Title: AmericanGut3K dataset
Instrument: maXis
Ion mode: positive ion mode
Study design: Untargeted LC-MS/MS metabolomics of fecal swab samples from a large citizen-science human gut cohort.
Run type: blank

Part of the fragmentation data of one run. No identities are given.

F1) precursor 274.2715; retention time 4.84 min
- strong (above 10% of base peak): 195.1215 274.2744
- weak (below 10%): 164.9818 188.9257 257.1820 257.2634

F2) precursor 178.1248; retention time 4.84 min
- strong (above 10% of base peak): 119.0461 178.1230
- weak (below 10%): 91.0560 98.9763 113.9620 131.0002 159.0884 167.0227 168.0225 171.9915

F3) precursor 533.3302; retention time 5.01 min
- strong (above 10% of base peak): 192.9400 475.9642 487.3272 533.3310
- weak (below 10%): 93.0533 218.1123 285.0107 290.9560 396.1206 407.0950 410.2328 424.8365 442.9809 447.2344 459.0288 467.3420 498.3811 531.2341

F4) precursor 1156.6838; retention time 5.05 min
- strong (above 10% of base peak): 212.1624 232.0917 299.2009 315.1283 425.2389 488.2533 538.3256 541.3093 556.3329 601.3721 669.4157 670.4207 945.5342 1128.6627 1156.6826
- weak (below 10%): 379.2366 603.3508 1138.6615

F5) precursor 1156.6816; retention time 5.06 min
- strong (above 10% of base peak): 214.0822 232.0892 240.1307 425.2499 488.2784 538.3299 541.2836 556.3357 601.3565 669.4191 670.4079 714.4529 715.4493 945.5341 1156.6777
- weak (below 10%): 213.0916 336.1987 801.4641

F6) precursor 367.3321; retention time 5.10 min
- strong (above 10% of base peak): 183.1897 195.0968 349.3145 350.3208 367.3352
- weak (below 10%): 85.0999 108.0905 131.0827 166.1593 175.1166 189.1737 218.0399 230.1608 235.1006 277.0101 349.2543 349.8787 365.1754

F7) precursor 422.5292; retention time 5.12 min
- strong (above 10% of base peak): 115.0765 121.0379 131.1602 163.9285 163.9732 167.0229 215.1655 217.1245 223.0464 233.0296 321.1404 331.9525 369.1589 377.0208 377.2960 386.0246 395.0122 416.1850

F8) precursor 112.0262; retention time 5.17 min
- strong (above 10% of base peak): 84.0163 93.0215 99.0212 103.0237 106.0297 112.0291
- weak (below 10%): 75.0118 88.0228 97.0230 100.9891

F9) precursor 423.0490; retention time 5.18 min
- strong (above 10% of base peak): 145.0278 146.1024 149.0108 246.9751 247.9298 256.0141 269.9475 286.9995 291.9381 303.1756 349.9829 356.9531 363.1660 373.0604 374.9705 377.0184 378.0174 386.0246

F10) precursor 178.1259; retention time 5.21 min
- strong (above 10% of base peak): 111.9994 119.0528 121.1021 167.0217 178.1226
- weak (below 10%): 123.9416 131.0014 149.0595

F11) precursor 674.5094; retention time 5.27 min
- strong (above 10% of base peak): 97.0625 133.9771 166.9847 175.1301 233.1756 235.9536 291.2222 309.0899 457.9013 504.5752 526.0941 531.0512 548.9424 558.0132 575.9780 671.2920 672.5102 674.5107

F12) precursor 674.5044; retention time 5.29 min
- strong (above 10% of base peak): 175.1363 183.8846 238.9115 266.9290 270.9259 320.1193 451.1862 485.1487 518.0466 587.2954 618.6877 639.1578 650.0211 657.4651 657.5141 659.4681 661.4932 674.5107

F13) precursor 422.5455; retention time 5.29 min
- strong (above 10% of base peak): 95.0498 100.9926 149.0109 177.1287 185.0309 191.9544 227.9194 260.8676 352.0230 353.9592 376.9851 377.0266 383.1727 386.0188 389.0033 411.2580 415.9673 420.2514

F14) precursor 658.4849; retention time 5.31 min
- strong (above 10% of base peak): 117.0900 175.1331 233.1761 291.2122
- weak (below 10%): 115.0776 154.9936 176.1350 234.1770 238.8672 333.8271 393.0805 408.3034 426.3104 439.8778 545.4942 610.2172 634.9749 658.4829

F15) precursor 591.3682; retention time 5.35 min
- strong (above 10% of base peak): 126.0619 178.1210 339.1174 405.0521 591.3755
- weak (below 10%): 258.9243 261.0663 294.8887 318.1096 321.1459 454.8291 461.1805 515.5619 520.2220 539.0088 541.3814 546.3608 553.7867

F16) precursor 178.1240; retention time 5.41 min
- strong (above 10% of base peak): 119.0493 149.0110 178.1219
- weak (below 10%): 118.0508 135.9206 167.0218

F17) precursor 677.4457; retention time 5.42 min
- strong (above 10% of base peak): 325.0233 674.5082 677.4408
- weak (below 10%): 150.0155 172.0079 175.1313 349.2519 359.0616 401.0002 458.8332 485.0503 489.0857 540.0853 547.0034 601.0181 603.3937 658.5027 670.0608

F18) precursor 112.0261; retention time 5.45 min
- strong (above 10% of base peak): 90.0169 93.0209 99.0216 112.0262
- weak (below 10%): 84.0163 88.0080 97.0111 98.9864

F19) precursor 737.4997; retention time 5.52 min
- strong (above 10% of base peak): 667.6880 721.4773 737.5068
- weak (below 10%): 150.9730 191.1011 340.2885 550.1089 571.0261 612.0208 617.8075 643.9745 644.0120 644.0636 646.0227 650.5594 679.3254 717.4163 735.4786

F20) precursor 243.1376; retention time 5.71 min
- strong (above 10% of base peak): 85.0998 127.0484 165.1270 188.9180 214.1592 214.9482

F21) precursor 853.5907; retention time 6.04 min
- strong (above 10% of base peak): 853.5906
- weak (below 10%): 135.1026 210.9664 234.8714 257.1084 315.0386 407.0247 419.2555 483.9529 501.0155 557.3138 612.9355 770.9921 800.4312 813.9948 849.6138 849.7324 850.0140

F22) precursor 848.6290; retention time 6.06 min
- strong (above 10% of base peak): 111.1135 117.0923 176.1394 186.9816 330.9994 426.2188 434.0071 455.3053 465.3572 491.8227 550.0258 606.7888 664.6327 726.6257 731.6716 740.9514 796.6002 848.6352

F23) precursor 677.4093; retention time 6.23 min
- strong (above 10% of base peak): 677.4181
- weak (below 10%): 248.9569 377.9005 403.2415 439.9326 461.0519 479.3267 516.3192 528.9855 586.3848 633.3973 645.2867 674.4706

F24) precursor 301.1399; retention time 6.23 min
- strong (above 10% of base peak): 121.0346 295.0100 301.1433
- weak (below 10%): 82.9465 121.1035 140.1070 173.1259 183.1110 245.0916 248.8535 253.2530 254.2560 263.2303 283.1651 284.2831 299.1974

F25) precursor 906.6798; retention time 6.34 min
- strong (above 10% of base peak): 137.0184 177.0892 233.1810 297.7791 339.1354 357.2285 399.2401 486.3248 490.7992 816.3633 862.0681 864.9706 865.1590 877.2603 903.5632 904.5693

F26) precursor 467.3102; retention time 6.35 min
- strong (above 10% of base peak): 117.0966 467.3106
- weak (below 10%): 81.0345 85.1001 121.0998 249.0347 262.8506 323.1131 334.8833 350.2557 355.0727 390.2483 403.7387 406.1659 464.3036 464.6972 465.2526 465.4120

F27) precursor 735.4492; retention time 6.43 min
- strong (above 10% of base peak): 125.0297 644.0109 735.4536
- weak (below 10%): 87.0425 147.0819 226.1149 294.8315 324.8011 360.8864 421.2354 451.1959 526.3033 554.3418 608.0397 612.2152 645.0104 653.2077 678.3901

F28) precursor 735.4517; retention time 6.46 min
- strong (above 10% of base peak): 689.4474 691.4480 735.4490
- weak (below 10%): 115.0362 190.8882 343.1355 385.2452 425.6617 469.1816 494.1093 519.0295 602.9933 644.0036 712.3142 718.0119 723.6058 732.2580 732.5577

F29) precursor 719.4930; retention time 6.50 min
- strong (above 10% of base peak): 719.4946
- weak (below 10%): 89.0598 134.0947 166.9781 184.0732 202.0813 220.0851 233.1847 282.8985 350.7140 445.2802 516.1720 553.2883 573.4218 588.0557 611.1136 639.2298 715.4890

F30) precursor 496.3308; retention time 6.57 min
- strong (above 10% of base peak): 89.0554 186.1267 202.9380 393.2630 475.7068 496.3308
- weak (below 10%): 81.0314 109.0279 175.1344 185.0904 260.0420 282.9370 355.1446 375.1519 389.2550 410.7282 422.9836 431.8688

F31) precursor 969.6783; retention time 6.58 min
- strong (above 10% of base peak): 965.7209 966.7230 969.6650
- weak (below 10%): 80.9499 106.9639 175.1376 236.9769 316.1473 347.2461 417.2235 429.2835 652.3223 726.0193 737.5122 928.8850 966.4799

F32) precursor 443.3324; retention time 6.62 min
- strong (above 10% of base peak): 232.1032 443.3382
- weak (below 10%): 83.0406 87.0402 203.1806 236.1693 246.9902 250.7998 284.8896 327.2738 400.0129 401.1949 409.2822 422.8230 423.0024 441.3369

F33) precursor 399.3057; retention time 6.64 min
- strong (above 10% of base peak): 276.2094 283.0478 288.8571 311.2952 321.3938 323.2690 378.0017 379.3209 381.2846 382.8868 397.2821

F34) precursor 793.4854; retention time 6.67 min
- strong (above 10% of base peak): 747.4926 793.4909
- weak (below 10%): 87.0951 116.0780 203.1286 218.1474 270.2457 363.0408 415.2327 493.1274 605.5380 725.0258 729.9469 749.0107 749.4910 752.9946 789.5620 790.5651

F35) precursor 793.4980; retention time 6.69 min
- strong (above 10% of base peak): 338.2330 791.5663 793.4953
- weak (below 10%): 133.0910 175.0832 183.0123 201.1191 230.1103 249.2483 297.2424 299.1518 518.0331 635.0888 652.6093 789.4036 790.5501 791.6253 791.8814

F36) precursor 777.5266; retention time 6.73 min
- strong (above 10% of base peak): 629.8758 647.8364 735.4988 775.8373 777.5322
- weak (below 10%): 87.0252 157.1232 229.1547 262.1236 283.8447 299.1991 319.2200 420.3206 473.2769 574.1458 671.9940 728.9167 775.4686

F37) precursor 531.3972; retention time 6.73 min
- strong (above 10% of base peak): 143.0751 229.0256 240.8566 271.0166 331.1747 334.9878 378.2047 511.4068 528.3423 528.4394 529.3746

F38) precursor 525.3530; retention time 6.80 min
- strong (above 10% of base peak): 117.0914 133.0852 186.1241 509.4135 525.3531
- weak (below 10%): 89.0627 99.0790 128.0645 134.0909 186.9841 219.0938 221.1499 327.1275 389.2632 445.0882 458.7180 465.3705 505.3523

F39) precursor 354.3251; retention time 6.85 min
- strong (above 10% of base peak): 106.8990 117.0701 121.0670 135.0859 136.0112 156.9326 226.2600 230.1453 309.8972 314.3041 330.2805 331.3019 332.3224 332.7059 336.9926

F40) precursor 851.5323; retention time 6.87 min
- strong (above 10% of base peak): 805.5422 847.5590 851.5305
- weak (below 10%): 87.0376 135.9724 151.0068 177.0332 241.1831 279.8697 299.9302 315.1119 319.2048 517.0571 529.2738 788.1251 807.5259 845.4454 848.6954

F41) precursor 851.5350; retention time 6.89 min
- strong (above 10% of base peak): 805.5226 851.5342
- weak (below 10%): 88.0486 259.1670 272.1486 300.2518 385.0207 392.9350 401.9300 440.2846 495.2798 601.8397 685.3830 746.1041 749.9930 807.5396 847.6213 848.9188

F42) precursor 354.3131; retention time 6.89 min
- strong (above 10% of base peak): 95.0173 111.1165 113.0269 117.0593 123.1216 126.0340 147.0845 195.1193 292.0916 308.9131 314.3013 331.3055 331.6588 332.3083 354.3135
- weak (below 10%): 217.1939

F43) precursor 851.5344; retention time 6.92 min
- strong (above 10% of base peak): 87.0455 805.5195 806.5309 848.5820 851.5363
- weak (below 10%): 156.9834 198.0906 214.1254 261.1673 345.2257 691.4260 712.9982 721.9438 755.0536 793.4647 807.5564 809.0203 834.7776

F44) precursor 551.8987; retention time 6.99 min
- strong (above 10% of base peak): 117.0897 175.1362 186.1265 215.1397 222.0968 244.1668 267.9021 286.0344 337.1011 371.2415 407.2966 418.2737 425.7782 491.2594 500.9649 543.3753

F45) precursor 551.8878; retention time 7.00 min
- strong (above 10% of base peak): 117.0881 140.0700 156.1035 157.1050 157.1257 183.1921 213.1709 215.1427 240.1075 244.1645 264.2240 288.9817 331.1984 437.1978 441.1744 491.7140 522.3767 549.8007

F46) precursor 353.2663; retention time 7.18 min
- strong (above 10% of base peak): 113.0797 331.3073 332.3115 353.2690
- weak (below 10%): 77.0131 79.0220 131.0840 140.9052 197.2281 239.2313 296.2859 310.3098 310.3348 315.2881 332.9159 338.3539 349.3168 350.3175

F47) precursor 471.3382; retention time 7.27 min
- strong (above 10% of base peak): 147.0882 157.0848 184.8894 212.1227 212.9538 217.9538 243.2929 264.2546 346.7733 349.1626 353.2555 400.1512 468.3840 469.3184 469.4085

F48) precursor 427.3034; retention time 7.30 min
- strong (above 10% of base peak): 427.3050
- weak (below 10%): 153.0051 157.0338 189.0710 219.1086 237.1389 258.8162 295.1480 302.1453 403.0536 406.7244 410.3950 425.2973

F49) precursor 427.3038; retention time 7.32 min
- strong (above 10% of base peak): 427.3011
- weak (below 10%): 111.1184 140.0704 175.1322 177.1114 230.9583 242.8446 328.9078 340.8394 369.2044 412.2777

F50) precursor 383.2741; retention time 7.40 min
- strong (above 10% of base peak): 383.2762
- weak (below 10%): 185.0667 215.1714 229.1621 296.1733 298.8138 324.8022 328.2059 338.3395 381.3245

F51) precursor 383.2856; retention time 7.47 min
- strong (above 10% of base peak): 109.0851 140.9549 190.0968 215.9235 274.0287 365.3210 381.1873 381.3292 381.3596

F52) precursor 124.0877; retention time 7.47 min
- strong (above 10% of base peak): 123.0564 124.0873
- weak (below 10%): 123.0916 124.0392

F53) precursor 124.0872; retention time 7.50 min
- strong (above 10% of base peak): 123.0913 124.0869
- weak (below 10%): 123.1256 124.0383

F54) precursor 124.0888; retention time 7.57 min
- strong (above 10% of base peak): 124.0876
- weak (below 10%): 81.0722 83.0638

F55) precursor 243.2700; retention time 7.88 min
- strong (above 10% of base peak): 85.1022 99.1188 214.9863
- weak (below 10%): 172.9763

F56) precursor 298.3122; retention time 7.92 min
- strong (above 10% of base peak): 257.2546 279.2262 298.3124
- weak (below 10%): 102.0908 125.0224 221.8433 255.8851

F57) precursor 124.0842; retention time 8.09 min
- strong (above 10% of base peak): 124.0863
- weak (below 10%): 84.0464

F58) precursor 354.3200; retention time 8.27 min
- strong (above 10% of base peak): 95.0162 144.0932 145.1073 295.2838 313.2911 314.2910 331.3017 332.3050 354.3193
- weak (below 10%): 77.0049 85.1054 89.0412 140.9523 167.1064 203.1638 211.2102 283.1910 352.3073

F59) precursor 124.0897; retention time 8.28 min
- strong (above 10% of base peak): 124.0865
- weak (below 10%): 107.9535

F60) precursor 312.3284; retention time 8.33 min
- strong (above 10% of base peak): 109.0992 113.0602 312.3243
- weak (below 10%): 165.1618 185.0954 218.8685 261.2168 268.0959 268.2964 306.8996 308.9003
